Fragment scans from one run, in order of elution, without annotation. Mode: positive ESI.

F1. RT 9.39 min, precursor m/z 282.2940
BEGIN PEAKS
69.070;24
81.070;20
83.086;46
95.086;34
97.102;57
100.077;23
109.102;24
111.118;40
114.092;36
121.102;29
128.107;26
135.118;45
149.133;35
163.149;27
247.243;100
248.246;25
265.253;90
266.255;21
END PEAKS

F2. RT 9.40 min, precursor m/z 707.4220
BEGIN PEAKS
706.472;1
706.516;2
707.167;1
707.397;100
707.487;5
END PEAKS

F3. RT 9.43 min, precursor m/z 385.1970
BEGIN PEAKS
97.098;27
105.068;22
106.073;39
109.101;24
149.019;38
159.025;22
164.930;68
247.241;40
290.210;24
315.163;21
324.320;100
343.233;23
345.140;24
345.296;26
350.210;25
367.329;56
367.349;31
368.389;37
END PEAKS

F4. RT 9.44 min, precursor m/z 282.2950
BEGIN PEAKS
69.070;27
81.071;21
83.086;47
95.086;33
97.101;59
100.077;22
109.102;27
111.081;20
111.117;42
114.092;36
121.103;26
128.108;25
135.118;40
149.133;34
163.149;24
247.242;100
248.246;22
265.253;98
END PEAKS

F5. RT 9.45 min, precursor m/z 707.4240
BEGIN PEAKS
706.492;1
706.530;1
707.136;1
707.184;1
707.325;1
707.397;100
707.490;5
END PEAKS

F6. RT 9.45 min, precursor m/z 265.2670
BEGIN PEAKS
67.056;31
81.071;33
83.086;74
95.087;59
97.066;35
97.102;67
98.985;37
107.086;70
109.102;85
111.118;56
121.105;32
123.117;36
135.120;77
149.132;31
223.977;87
228.233;100
247.242;52
249.256;45
END PEAKS

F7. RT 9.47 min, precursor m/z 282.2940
BEGIN PEAKS
69.070;26
81.070;26
83.086;53
95.087;39
97.102;63
109.103;28
111.081;22
111.118;44
114.091;36
121.102;34
123.118;26
125.097;24
135.117;34
149.132;37
163.147;23
247.242;94
265.253;100
266.253;21
END PEAKS

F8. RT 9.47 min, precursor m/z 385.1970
BEGIN PEAKS
71.086;15
105.068;29
109.099;16
149.025;20
164.931;34
188.001;15
283.259;14
296.329;13
324.326;100
325.323;16
342.277;15
343.129;18
345.213;23
347.229;15
347.261;14
367.246;14
END PEAKS

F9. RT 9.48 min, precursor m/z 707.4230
BEGIN PEAKS
706.485;1
706.524;3
707.135;1
707.397;100
707.491;10
END PEAKS

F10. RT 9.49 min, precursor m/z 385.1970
BEGIN PEAKS
50.059;32
97.071;23
105.071;21
149.025;27
282.312;19
324.324;100
343.134;18
344.133;20
345.226;20
347.317;25
366.338;26
369.285;21
END PEAKS

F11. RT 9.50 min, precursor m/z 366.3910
BEGIN PEAKS
199.966;10
284.296;100
285.299;24
END PEAKS

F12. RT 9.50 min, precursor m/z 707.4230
BEGIN PEAKS
385.180;100
END PEAKS

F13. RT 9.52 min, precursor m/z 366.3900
BEGIN PEAKS
199.965;9
284.296;100
285.298;19
END PEAKS

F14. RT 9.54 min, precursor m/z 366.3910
BEGIN PEAKS
199.966;5
284.295;100
285.298;23
END PEAKS

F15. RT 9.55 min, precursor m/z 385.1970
BEGIN PEAKS
86.104;24
89.065;18
105.071;24
109.100;25
120.064;26
123.124;24
128.076;15
137.132;15
147.065;20
149.020;39
324.327;100
343.136;18
344.133;24
347.246;30
357.316;14
367.242;18
368.322;21
369.294;18
END PEAKS

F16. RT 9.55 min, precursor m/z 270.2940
BEGIN PEAKS
57.069;6
71.085;15
158.154;100
159.159;9
END PEAKS

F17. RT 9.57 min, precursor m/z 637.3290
BEGIN PEAKS
525.180;12
581.243;100
582.246;33
583.249;6
END PEAKS

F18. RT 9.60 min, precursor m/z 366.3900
BEGIN PEAKS
284.295;100
285.298;21
END PEAKS

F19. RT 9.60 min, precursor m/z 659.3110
BEGIN PEAKS
89.060;99
133.083;97
213.158;96
297.285;98
551.326;94
607.395;100
621.277;64
623.431;68
END PEAKS

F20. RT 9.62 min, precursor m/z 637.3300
BEGIN PEAKS
525.182;14
581.243;100
582.246;32
583.250;7
END PEAKS

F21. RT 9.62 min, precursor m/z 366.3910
BEGIN PEAKS
284.295;100
285.299;21
END PEAKS

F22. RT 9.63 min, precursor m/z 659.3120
BEGIN PEAKS
165.091;81
283.270;57
291.233;60
401.156;53
448.800;67
551.335;100
599.199;57
607.401;61
617.469;65
617.545;51
621.298;78
624.361;63
643.604;53
END PEAKS

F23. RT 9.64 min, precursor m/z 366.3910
BEGIN PEAKS
284.296;100
285.298;20
END PEAKS

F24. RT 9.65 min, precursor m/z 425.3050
BEGIN PEAKS
301.141;7
315.121;6
365.193;16
385.179;100
386.182;24
387.178;8
END PEAKS

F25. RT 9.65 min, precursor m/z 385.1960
BEGIN PEAKS
67.053;29
100.114;24
105.073;31
147.068;85
149.020;79
164.931;41
180.907;29
210.122;26
247.249;21
281.048;39
324.322;100
325.327;41
343.133;64
344.133;26
345.136;33
347.318;21
366.323;35
371.296;34
END PEAKS

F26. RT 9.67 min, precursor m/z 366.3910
BEGIN PEAKS
199.966;7
284.295;100
285.299;19
END PEAKS

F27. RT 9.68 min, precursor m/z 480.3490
BEGIN PEAKS
315.155;5
357.144;8
385.178;19
441.246;11
441.296;100
442.301;24
443.307;6
END PEAKS

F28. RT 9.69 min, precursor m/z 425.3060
BEGIN PEAKS
301.141;6
315.121;10
365.194;16
385.179;100
386.182;24
387.179;7
END PEAKS

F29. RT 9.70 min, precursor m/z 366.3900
BEGIN PEAKS
199.965;13
284.295;100
285.298;23
324.328;8
END PEAKS

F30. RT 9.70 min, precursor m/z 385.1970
BEGIN PEAKS
95.082;20
147.065;23
149.024;100
164.932;31
167.035;23
217.191;13
273.034;13
281.055;32
283.266;15
297.274;20
324.321;39
324.334;27
325.330;16
343.126;34
344.290;14
366.339;28
367.344;16
370.284;15
END PEAKS

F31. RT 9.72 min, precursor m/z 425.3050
BEGIN PEAKS
301.142;5
315.122;5
365.194;14
385.180;100
386.181;21
387.176;5
END PEAKS

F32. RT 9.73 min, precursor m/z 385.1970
BEGIN PEAKS
97.101;26
142.949;29
147.066;42
149.024;52
149.050;26
164.930;55
179.838;50
241.124;22
324.328;100
343.133;69
343.262;23
345.179;39
366.338;40
367.227;39
367.336;57
END PEAKS

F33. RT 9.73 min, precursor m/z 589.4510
BEGIN PEAKS
527.122;100
END PEAKS

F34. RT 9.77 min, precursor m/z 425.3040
BEGIN PEAKS
343.131;7
365.193;10
385.179;100
386.182;22
387.181;8
END PEAKS

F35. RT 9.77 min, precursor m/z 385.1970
BEGIN PEAKS
105.071;20
107.966;17
109.097;21
123.122;23
149.024;30
164.930;65
180.906;18
245.211;16
324.326;100
325.331;25
343.130;54
344.137;33
345.172;16
367.341;24
368.386;68
END PEAKS

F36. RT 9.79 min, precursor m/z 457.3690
BEGIN PEAKS
315.157;100
END PEAKS

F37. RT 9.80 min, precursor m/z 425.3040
BEGIN PEAKS
343.134;4
365.193;14
385.178;100
386.181;20
387.177;7
END PEAKS

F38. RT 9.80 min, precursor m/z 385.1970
BEGIN PEAKS
105.071;31
107.967;44
125.098;28
128.068;41
149.025;70
164.930;69
180.908;28
266.881;30
272.180;28
282.845;28
298.157;53
324.329;100
343.127;77
344.140;34
345.241;31
366.347;30
368.391;46
END PEAKS

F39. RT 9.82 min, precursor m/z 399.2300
BEGIN PEAKS
57.070;25
156.140;100
199.074;48
243.074;50
283.264;42
296.295;28
299.162;25
300.142;23
311.294;23
357.151;38
358.151;19
END PEAKS

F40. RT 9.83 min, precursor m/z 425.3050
BEGIN PEAKS
315.123;4
343.129;4
365.194;12
383.240;14
384.241;13
385.179;100
385.236;8
386.183;25
387.179;8
END PEAKS

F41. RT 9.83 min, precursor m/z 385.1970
BEGIN PEAKS
100.075;22
105.067;19
113.134;25
164.928;64
260.021;34
266.885;24
285.277;23
297.277;29
324.325;100
343.129;38
344.139;28
345.238;54
366.350;21
367.243;28
371.292;20
END PEAKS

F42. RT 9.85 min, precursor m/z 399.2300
BEGIN PEAKS
57.070;37
156.139;100
199.074;43
243.072;39
283.265;37
300.140;27
311.295;22
357.147;39
358.152;22
END PEAKS

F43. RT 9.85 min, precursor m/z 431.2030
BEGIN PEAKS
57.070;13
85.103;12
149.025;10
156.138;30
210.094;29
243.072;100
244.079;64
332.117;13
355.283;14
367.240;67
393.297;12
END PEAKS

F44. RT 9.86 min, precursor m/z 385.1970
BEGIN PEAKS
71.090;23
83.084;21
95.084;26
107.969;27
164.928;100
180.902;30
253.217;27
260.021;54
324.324;73
325.328;25
344.284;25
366.331;29
367.335;25
368.391;24
END PEAKS

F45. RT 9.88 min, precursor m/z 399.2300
BEGIN PEAKS
57.069;30
83.087;15
101.096;25
129.056;15
156.139;65
164.930;17
199.074;89
243.070;33
283.262;58
296.297;23
299.160;48
300.141;25
311.295;37
357.147;100
358.150;20
359.218;23
END PEAKS

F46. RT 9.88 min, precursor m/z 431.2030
BEGIN PEAKS
71.085;68
85.102;29
149.026;65
156.136;58
211.100;39
243.073;100
244.081;97
245.083;20
288.855;19
306.868;16
311.298;61
312.301;20
321.146;56
355.284;64
367.244;81
368.246;24
389.352;16
393.303;79
END PEAKS

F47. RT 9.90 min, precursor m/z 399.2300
BEGIN PEAKS
101.095;34
156.137;48
164.933;14
171.145;16
185.080;31
199.072;96
243.072;39
283.264;100
296.297;49
297.296;18
299.161;73
300.140;22
311.297;40
312.302;16
357.148;77
358.149;57
359.146;21
359.217;21
END PEAKS

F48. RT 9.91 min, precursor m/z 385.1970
BEGIN PEAKS
69.969;30
107.968;57
164.932;55
180.899;29
266.879;25
269.246;24
297.279;23
301.215;39
324.327;100
325.329;30
343.133;47
343.225;33
343.275;26
367.332;39
368.391;23
END PEAKS

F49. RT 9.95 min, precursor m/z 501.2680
BEGIN PEAKS
142.951;24
164.932;12
313.274;8
385.179;100
459.319;10
459.350;17
461.181;13
461.324;10
461.352;10
461.393;9
463.190;23
463.265;11
463.307;13
463.379;13
464.332;9
487.124;20
END PEAKS

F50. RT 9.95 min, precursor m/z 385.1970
BEGIN PEAKS
95.086;17
107.969;47
111.039;16
149.136;18
164.928;21
180.907;28
233.100;18
259.243;19
300.854;20
301.211;46
324.324;100
325.332;22
343.131;33
343.150;18
344.132;34
367.330;64
369.288;16
369.335;18
END PEAKS

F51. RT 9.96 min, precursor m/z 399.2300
BEGIN PEAKS
57.069;12
83.085;9
101.097;11
129.018;13
156.139;32
164.931;14
171.139;18
185.084;11
199.073;100
243.073;14
283.264;63
296.294;24
299.160;53
311.296;37
357.149;58
358.147;40
359.151;14
380.347;12
END PEAKS

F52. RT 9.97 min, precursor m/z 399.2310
BEGIN PEAKS
83.088;25
101.097;17
135.115;12
156.136;35
164.932;19
171.137;19
199.074;100
243.071;26
283.264;45
284.265;14
296.294;41
299.161;57
311.295;48
357.148;85
358.153;48
359.139;13
359.155;12
380.351;35
END PEAKS

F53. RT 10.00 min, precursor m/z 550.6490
BEGIN PEAKS
133.089;49
313.183;94
371.163;67
385.174;100
509.314;42
END PEAKS

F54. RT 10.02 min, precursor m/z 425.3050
BEGIN PEAKS
281.140;4
301.142;6
343.133;9
365.196;13
385.178;100
386.184;22
387.178;7
END PEAKS

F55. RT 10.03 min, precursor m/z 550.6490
BEGIN PEAKS
313.181;40
371.161;34
385.180;100
509.316;68
END PEAKS

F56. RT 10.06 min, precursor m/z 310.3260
BEGIN PEAKS
71.084;5
164.932;20
228.233;100
229.236;15
268.263;5
270.278;43
271.278;7
END PEAKS

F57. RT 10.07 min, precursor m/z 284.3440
BEGIN PEAKS
88.076;100
102.093;74
240.234;98
END PEAKS

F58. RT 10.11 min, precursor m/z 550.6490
BEGIN PEAKS
313.174;22
371.159;25
385.178;100
511.491;24
END PEAKS

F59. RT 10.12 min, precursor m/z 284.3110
BEGIN PEAKS
88.077;100
102.092;71
END PEAKS

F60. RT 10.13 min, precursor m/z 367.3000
BEGIN PEAKS
83.087;22
85.102;23
109.105;22
123.116;22
164.930;28
199.967;40
266.998;45
268.249;20
268.266;71
284.296;83
284.890;20
285.303;32
324.326;100
326.968;88
327.078;29
327.967;50
349.354;22
355.068;67
END PEAKS

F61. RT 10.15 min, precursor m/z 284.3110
BEGIN PEAKS
88.076;100
102.092;96
116.110;34
240.231;56
END PEAKS

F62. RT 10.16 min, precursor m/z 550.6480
BEGIN PEAKS
133.084;45
313.175;36
313.190;36
343.132;40
371.166;53
385.177;100
END PEAKS

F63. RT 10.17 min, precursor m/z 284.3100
BEGIN PEAKS
88.076;59
102.093;60
240.232;100
END PEAKS

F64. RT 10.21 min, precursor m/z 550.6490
BEGIN PEAKS
89.061;44
133.087;65
313.181;100
371.160;51
385.180;93
END PEAKS

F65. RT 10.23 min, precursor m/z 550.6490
BEGIN PEAKS
132.004;28
133.087;50
313.182;100
371.162;53
385.181;71
END PEAKS

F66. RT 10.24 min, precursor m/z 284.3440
BEGIN PEAKS
240.228;100
END PEAKS

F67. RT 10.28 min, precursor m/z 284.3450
BEGIN PEAKS
240.233;100
END PEAKS

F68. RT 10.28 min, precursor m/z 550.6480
BEGIN PEAKS
313.181;100
385.181;48
END PEAKS

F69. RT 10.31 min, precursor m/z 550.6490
BEGIN PEAKS
62.888;14
313.181;100
343.133;12
371.165;17
385.176;34
386.181;11
511.491;11
END PEAKS

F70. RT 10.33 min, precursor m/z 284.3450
BEGIN PEAKS
240.234;100
END PEAKS

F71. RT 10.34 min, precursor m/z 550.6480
BEGIN PEAKS
89.060;13
313.180;100
314.185;18
371.167;14
385.178;24
511.486;10
END PEAKS

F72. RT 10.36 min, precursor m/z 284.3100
BEGIN PEAKS
283.262;1
284.296;100
284.334;36
END PEAKS

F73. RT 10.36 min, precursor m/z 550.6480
BEGIN PEAKS
89.061;16
133.089;10
144.078;8
313.181;100
314.191;13
371.167;11
385.183;14
END PEAKS

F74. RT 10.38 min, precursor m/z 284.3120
BEGIN PEAKS
153.860;96
232.196;100
END PEAKS

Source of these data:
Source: Camellia sinensis
Material: green tea
Data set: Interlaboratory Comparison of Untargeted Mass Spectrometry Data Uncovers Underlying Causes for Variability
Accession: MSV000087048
